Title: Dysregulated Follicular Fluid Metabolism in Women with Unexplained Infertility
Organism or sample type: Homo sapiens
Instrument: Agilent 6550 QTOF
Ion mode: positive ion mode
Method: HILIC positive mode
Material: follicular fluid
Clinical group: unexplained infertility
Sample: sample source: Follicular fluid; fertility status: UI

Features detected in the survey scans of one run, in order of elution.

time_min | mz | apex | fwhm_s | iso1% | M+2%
18.17 | 680.6609 | 2.6e3 | 255 | - | -
18.17 | 230.1038 | 2.2e3 | 99 | - | -
18.17 | 121.0333 | 2.1e3 | 136 | - | -
18.17 | 119.0145 | 2.1e3 | 175 | - | -
18.17 | 383.3153 | 2.0e3 | 239 | - | -
18.17 | 222.0772 | 1.8e3 | 127 | - | -
18.17 | 163.0411 | 1.8e3 | 81 | - | -
18.17 | 607.3864 | 1.7e3 | 289 | - | -
18.17 | 178.0741 | 1.5e3 | 50 | - | -
18.17 | 328.0973 | 1.4e3 | 41 | - | -
18.17 | 517.4227 | 1.4e3 | 45 | - | -
18.17 | 469.3890 | 1.3e3 | 41 | - | -
18.17 | 634.4476 | 1.3e3 | 77 | - | -
18.17 | 601.4664 | 1.2e3 | 199 | - | -
18.17 | 459.1835 | 1.2e3 | 35 | - | -
18.17 | 645.4922 | 1.1e3 | 35 | - | -
18.22 | 335.0978 | 3.0e3 | 225 | - | -
18.22 | 251.1154 | 2.8e3 | 262 | - | -
18.22 | 439.3771 | 2.2e3 | 241 | - | -
18.22 | 546.4828 | 1.9e3 | 227 | - | -
18.22 | 309.1810 | 1.6e3 | 146 | - | -
18.22 | 144.0790 | 1.5e3 | 123 | - | -
18.22 | 417.1751 | 1.4e3 | 50 | - | -
18.22 | 258.2767 | 1.3e3 | 112 | - | -
18.22 | 252.1193 | 1.3e3 | 62 | - | -
18.22 | 260.2343 | 1.3e3 | 71 | - | -
18.22 | 177.1358 | 1.3e3 | 63 | - | -
18.22 | 802.1427 | 1.3e3 | 27 | - | -
18.22 | 337.2102 | 1.3e3 | 48 | - | -
18.22 | 678.4772 | 1.2e3 | 44 | - | -
18.32 | 213.1090 | 1.9e3 | 39 | - | -
18.32 | 324.1611 | 1.4e3 | 30 | - | -
18.32 | 115.0911 | 1.3e3 | 27 | - | -
18.32 | 538.3934 | 1.1e3 | 23 | - | -
18.32 | 359.1243 | 1.0e3 | 41 | - | -
18.38 | 130.0633 | 1.6e3 | 45 | - | -
18.38 | 325.1702 | 1.4e3 | 32 | - | -
18.38 | 480.2449 | 1.3e3 | 215 | - | -
18.38 | 120.0609 | 1.2e3 | 45 | - | -
18.47 | 544.4526 | 2.6e3 | 116 | - | -
18.47 | 161.0436 | 2.5e3 | 164 | - | -
18.47 | 126.1263 | 1.7e3 | 36 | - | -
18.47 | 226.1087 | 1.6e3 | 63 | - | -
18.53 | 653.6335 | 1.8e3 | 248 | - | -
18.53 | 331.1276 | 1.7e3 | 232 | - | -
18.53 | 395.2285 | 1.6e3 | 84 | - | -
18.53 | 291.0871 | 1.5e3 | 90 | - | -
18.53 | 429.1173 | 1.2e3 | 27 | - | -
18.61 | 192.0748 | 1.9e3 | 117 | - | -
18.61 | 244.2613 | 1.4e3 | 63 | - | -
18.61 | 310.1640 | 1.3e3 | 59 | - | -
18.61 | 398.1988 | 1.2e3 | 93 | - | -
18.61 | 541.4451 | 1.1e3 | 45 | - | -
18.67 | 612.3632 | 1.4e3 | 117 | - | -
18.67 | 502.3726 | 1.2e3 | 59 | - | -
18.76 | 311.1968 | 1.3e3 | 53 | - | -
18.76 | 128.0244 | 1.0e3 | 51 | - | -
18.83 | 800.6111 | 1.8e3 | 205 | - | -
18.83 | 265.0493 | 1.3e3 | 23 | - | -
18.83 | 227.1194 | 1.2e3 | 59 | - | -
18.83 | 141.1007 | 1.2e3 | 49 | - | -
18.83 | 425.3635 | 1.0e3 | 22 | - | -
18.91 | 335.1813 | 1.7e3 | 193 | - | -
18.91 | 681.6639 | 1.5e3 | 149 | - | -
18.91 | 468.2445 | 1.3e3 | 132 | - | -
18.91 | 273.0895 | 1.2e3 | 54 | - | -
18.98 | 816.6363 | 1.4e3 | 169 | - | -
19.06 | 349.2113 | 1.9e3 | 224 | - | -
19.06 | 238.0623 | 1.7e3 | 232 | - | -
19.06 | 266.1223 | 1.2e3 | 68 | - | -
19.06 | 512.4993 | 1.2e3 | 103 | - | -
19.06 | 772.5831 | 1.1e3 | 67 | - | -
19.13 | 310.1463 | 1.8e3 | 238 | - | -
19.13 | 284.3288 | 1.3e3 | 177 | - | -
19.13 | 243.1112 | 1.3e3 | 40 | - | -
19.13 | 340.1896 | 1.3e3 | 119 | - | -
19.13 | 452.2481 | 1.0e3 | 62 | - | -
19.21 | 488.6509 | 1.4e3 | 134 | - | -
19.21 | 214.1194 | 1.4e3 | 82 | - | -
19.21 | 153.1369 | 1.2e3 | 76 | - | -
19.21 | 325.1685 | 1.2e3 | 31 | - | -
19.21 | 754.6991 | 1.1e3 | 92 | - | -
19.28 | 372.7349 | 2.1e3 | 204 | - | -
19.28 | 245.0970 | 1.8e3 | 206 | - | -
19.28 | 666.5199 | 1.4e3 | 97 | - | -
19.28 | 215.1227 | 1.3e3 | 73 | - | -
19.28 | 774.5236 | 1.1e3 | 97 | - | -
19.35 | 565.0429 | 1.7e3 | 210 | - | -
19.35 | 772.5261 | 1.5e3 | 125 | - | -
19.35 | 324.1592 | 1.4e3 | 120 | - | -
19.35 | 357.1500 | 1.4e3 | 54 | - | -
19.35 | 428.6959 | 1.3e3 | 121 | - | -
19.43 | 814.6272 | 2.8e3 | 215 | - | -
19.43 | 312.7795 | 2.1e3 | 178 | - | -
19.43 | 277.1176 | 1.8e3 | 36 | - | -
19.43 | 318.0968 | 1.6e3 | 179 | - | -
19.43 | 779.4791 | 1.3e3 | 121 | - | -
19.43 | 318.2974 | 1.3e3 | 85 | - | -
19.43 | 703.5335 | 1.1e3 | 108 | - | -
19.51 | 526.8473 | 2.6e3 | 224 | - | -
19.51 | 222.1254 | 1.7e3 | 217 | - | -
19.51 | 608.5622 | 1.4e3 | 166 | - | -
19.51 | 576.4089 | 1.3e3 | 223 | - | -
19.51 | 370.7379 | 1.2e3 | 70 | - | -
19.51 | 356.1651 | 1.1e3 | 31 | - | -
19.58 | 316.7734 | 1.8e3 | 191 | - | -
19.58 | 777.4821 | 1.6e3 | 140 | - | -
19.58 | 548.6067 | 1.3e3 | 122 | - | -
19.58 | 260.2343 | 1.2e3 | 32 | - | -
19.58 | 256.2981 | 1.2e3 | 56 | - | -
19.67 | 198.8599 | 2.0e3 | 194 | - | -
19.67 | 680.9589 | 1.8e3 | 210 | - | -
19.67 | 434.6870 | 1.3e3 | 149 | - | -
19.67 | 760.6156 | 1.3e3 | 120 | - | -
19.67 | 135.0894 | 1.3e3 | 50 | - | -
19.67 | 353.0576 | 1.2e3 | 112 | - | -
19.67 | 372.2404 | 1.2e3 | 41 | - | -
19.67 | 546.6094 | 1.1e3 | 51 | - | -
19.73 | 782.4371 | 4.7e3 | 167 | - | -
19.73 | 780.4398 | 4.0e3 | 185 | - | -
19.73 | 528.8440 | 1.8e3 | 214 | - | -
19.73 | 295.0152 | 1.6e3 | 215 | - | -
19.73 | 305.3002 | 1.4e3 | 55 | - | -
19.73 | 430.3182 | 1.3e3 | 32 | - | -
19.73 | 750.7088 | 1.2e3 | 62 | - | -
19.82 | 545.1682 | 2.9e3 | 206 | - | -
19.82 | 314.7768 | 2.7e3 | 215 | - | -
19.82 | 770.5295 | 1.5e3 | 83 | - | -
19.82 | 492.6454 | 1.2e3 | 41 | - | -
19.82 | 260.0937 | 1.1e3 | 28 | - | -
19.82 | 253.0424 | 1.1e3 | 41 | - | -
19.89 | 786.4312 | 2.1e3 | 175 | - | -
19.89 | 606.5645 | 1.7e3 | 168 | - | -
19.89 | 490.6480 | 1.6e3 | 171 | - | -
19.89 | 775.4847 | 1.4e3 | 111 | - | -
19.89 | 623.0006 | 1.4e3 | 187 | - | -
19.89 | 767.5700 | 1.4e3 | 126 | - | -
19.89 | 153.0642 | 1.4e3 | 64 | - | -
19.89 | 481.2574 | 1.3e3 | 196 | - | -
19.89 | 757.6599 | 1.3e3 | 148 | - | -
19.89 | 153.1370 | 1.3e3 | 186 | - | -
19.89 | 702.7192 | 1.1e3 | 107 | - | -
19.98 | 784.4339 | 3.4e3 | 176 | - | -
19.98 | 430.6929 | 2.6e3 | 210 | - | -
19.98 | 432.6900 | 2.5e3 | 199 | - | -
19.98 | 196.8631 | 1.8e3 | 166 | - | -
19.98 | 272.2560 | 1.8e3 | 277 | - | -
19.98 | 374.7317 | 1.7e3 | 171 | - | -
19.98 | 765.5712 | 1.5e3 | 168 | - | -
19.98 | 400.3079 | 1.3e3 | 188 | - | -
20.04 | 778.4430 | 2.0e3 | 185 | - | -
20.04 | 524.8496 | 1.8e3 | 201 | - | -
20.04 | 458.3476 | 1.5e3 | 257 | - | -
20.04 | 258.8154 | 1.5e3 | 171 | - | -
20.04 | 664.5221 | 1.4e3 | 134 | - | -
20.04 | 488.3585 | 1.3e3 | 205 | - | -
20.04 | 634.4481 | 1.3e3 | 99 | - | -
20.04 | 532.3868 | 1.2e3 | 196 | - | -
20.04 | 233.0822 | 9.8e2 | 38 | - | -
20.13 | 563.0453 | 2.0e3 | 233 | - | -
20.13 | 269.1017 | 1.4e3 | 90 | - | -
20.13 | 572.4773 | 1.2e3 | 43 | - | -
20.13 | 755.6632 | 1.2e3 | 74 | - | -
20.20 | 738.9176 | 1.4e3 | 192 | - | -
20.20 | 252.1188 | 1.3e3 | 132 | - | -
20.20 | 269.1177 | 1.1e3 | 52 | - | -
20.20 | 319.2823 | 1.1e3 | 43 | - | -
20.29 | 487.3567 | 3.5e3 | 259 | - | -
20.29 | 642.7635 | 1.8e3 | 186 | - | -
20.29 | 277.1057 | 1.5e3 | 47 | - | -
20.29 | 972.7475 | 1.0e3 | 32 | - | -
20.36 | 644.7604 | 1.9e3 | 191 | - | -
20.36 | 372.9568 | 1.5e3 | 140 | - | -
20.36 | 157.1346 | 1.3e3 | 149 | - | -
20.36 | 546.1707 | 1.3e3 | 111 | - | -
20.36 | 769.5668 | 1.1e3 | 108 | - | -
20.36 | 541.4460 | 9.5e2 | 29 | - | -
20.45 | 192.0753 | 1.6e3 | 71 | - | -
20.45 | 258.2769 | 1.4e3 | 91 | - | -
20.45 | 752.7032 | 1.3e3 | 106 | - | -
20.45 | 678.9613 | 1.3e3 | 145 | - | -
20.45 | 530.3074 | 1.3e3 | 165 | - | -
20.45 | 356.1656 | 1.2e3 | 95 | - | -
20.45 | 170.0935 | 1.2e3 | 23 | - | -
20.45 | 370.2970 | 1.1e3 | 149 | - | -
20.51 | 762.6142 | 1.6e3 | 144 | - | -
20.51 | 760.5768 | 1.5e3 | 263 | - | -
20.61 | 408.9334 | 2.2e3 | 233 | - | -
20.61 | 327.1990 | 1.6e3 | 251 | - | -
20.61 | 367.1677 | 1.2e3 | 72 | - | -
20.61 | 257.0996 | 1.1e3 | 53 | - | -
20.61 | 525.2855 | 1.0e3 | 43 | - | -
20.67 | 444.3335 | 2.0e3 | 244 | - | -
20.67 | 621.0037 | 1.4e3 | 171 | - | -
20.77 | 447.1289 | 2.4e3 | 209 | - | -
20.77 | 337.1600 | 1.4e3 | 91 | - | -
20.77 | 595.3683 | 1.1e3 | 67 | - | -
20.84 | 575.4093 | 1.6e3 | 236 | - | -
20.84 | 638.6466 | 1.4e3 | 179 | - | -
20.84 | 758.5636 | 1.4e3 | 178 | - | -
